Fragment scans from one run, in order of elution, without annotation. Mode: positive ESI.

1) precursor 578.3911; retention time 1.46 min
104.107 2
184.073 11
451.164 3
502.329 4
520.338 100
561.281 2
578.389 10

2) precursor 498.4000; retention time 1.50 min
86.098 4
89.061 2
124.999 4
127.005 2
133.088 4
184.073 100
185.077 51
186.078 37
327.204 15
372.970 7
390.976 2
463.340 2
480.335 12
481.259 3
481.370 17
496.755 3
498.396 59

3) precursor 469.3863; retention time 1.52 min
59.063 3
97.100 4
103.042 4
121.102 4
125.125 2
157.094 2
175.145 5
177.172 5
203.138 3
207.182 4
229.203 3
263.238 12
291.235 24
331.332 5
349.155 3
349.173 11
349.349 18
367.349 7
397.339 6
397.355 8
405.371 14
406.335 6
409.167 4
409.231 6
409.368 6
415.357 78
416.325 16
433.364 100
433.391 12
451.370 7
451.391 6
452.361 8
469.389 89

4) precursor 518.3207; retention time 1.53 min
86.098 1
146.981 9
257.251 1
313.273 15
335.254 1
459.245 34
518.321 100

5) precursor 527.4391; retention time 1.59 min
59.064 21
86.094 1
104.108 6
184.072 3
195.039 3
219.179 2
327.203 5
380.099 3
467.255 1
468.251 2
475.205 4
486.300 5
509.296 4
527.442 100

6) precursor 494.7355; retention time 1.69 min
120.095 29
147.018 32
165.029 17
184.066 48
184.076 47
300.293 100
435.163 93
476.386 78

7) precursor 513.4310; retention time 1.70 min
89.060 19
90.064 3
133.086 27
134.090 7
177.112 14
178.115 6
222.143 4
240.150 3
265.159 4
284.165 2
284.179 2
327.201 100
328.204 98
453.195 3
496.391 35
511.766 4

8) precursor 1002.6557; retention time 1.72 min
104.106 2
184.075 1
313.275 1
459.252 2
478.327 4
496.340 17
497.364 1
510.342 2
518.322 4
518.331 3
534.297 4
754.989 1
755.034 1
991.674 20
991.716 1
1002.655 100

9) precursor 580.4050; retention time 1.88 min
104.108 2
184.073 10
504.341 5
522.355 100
580.405 12

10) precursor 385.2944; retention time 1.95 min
59.067 1
325.211 41
336.836 2
367.368 2
368.405 1
385.290 100

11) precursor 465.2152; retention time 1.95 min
119.085 9
129.069 3
131.087 4
149.042 3
165.046 6
167.065 6
195.038 2
197.071 9
207.117 2
208.129 4
220.125 26
221.128 2
222.140 7
223.148 12
225.068 5
234.142 3
235.149 100
236.151 3
237.163 37
259.014 3
281.109 10
299.122 9
313.139 9
331.144 68
345.209 3
433.164 3
465.218 28

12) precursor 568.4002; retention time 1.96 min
104.106 5
184.074 33
492.346 13
509.261 4
510.354 100
523.355 7
551.411 3
568.395 10

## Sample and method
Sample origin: Homo sapiens
Study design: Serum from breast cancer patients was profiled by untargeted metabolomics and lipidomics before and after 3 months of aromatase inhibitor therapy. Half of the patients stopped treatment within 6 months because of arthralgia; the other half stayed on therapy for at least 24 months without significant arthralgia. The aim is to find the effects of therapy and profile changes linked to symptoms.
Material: serum
Treatment: before aromatase inhibitor therapy
Clinical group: stopped therapy within 6 months due to arthralgia
Time: baseline
Method: positive mode
Project: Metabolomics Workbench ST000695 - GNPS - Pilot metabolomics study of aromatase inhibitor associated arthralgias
